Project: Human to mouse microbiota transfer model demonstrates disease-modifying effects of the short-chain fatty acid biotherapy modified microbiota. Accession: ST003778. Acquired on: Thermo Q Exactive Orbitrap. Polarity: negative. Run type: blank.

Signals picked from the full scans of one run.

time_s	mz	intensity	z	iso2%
904	100.9779	2.9e4	-	-
905	622.7525	7.1e4	-	-
905	547.7782	5.2e4	-	-
905	578.7691	5.0e4	-	-
905	212.8347	3.6e4	-	-
905	650.7322	3.0e4	-	-
906	190.9186	5.9e4	-	-
906	535.2890	3.9e4	-	-
906	100.9923	3.5e4	-	-
907	483.8011	5.2e4	-	-
907	91.0219	2.9e4	-	-
908	402.8368	1.1e5	-	-
908	453.8221	3.2e4	-	-
908	309.3820	3.0e4	-	-
908	619.7434	2.9e4	-	-
908	305.8734	7.5e4	-	-
908	399.8271	6.3e4	-	-
908	505.7924	6.0e4	-	-
908	380.8457	5.8e4	-	-
908	556.7781	5.8e4	-	-
908	164.9392	4.8e4	-	-
908	538.7798	4.2e4	-	-
908	342.8651	3.8e4	-	-
908	575.7600	3.6e4	-	-
908	178.9509	3.3e4	-	-
908	569.7695	3.1e4	-	-
908	116.0353	3.1e4	-	-
909	536.7827	4.5e4	-	-
909	586.7539	3.6e4	-	-
909	363.8588	3.5e4	-	-
909	307.8689	3.0e4	-	-
911	296.8739	8.5e4	-	-
911	132.9842	5.7e4	-	-
911	566.7618	3.9e4	-	-
911	484.7961	3.8e4	-	-
911	502.7829	3.8e4	-	-
911	263.8873	3.7e4	-	-
911	293.8643	3.4e4	-	-
912	302.8963	3.8e4	-	-
912	567.7636	3.2e4	-	-
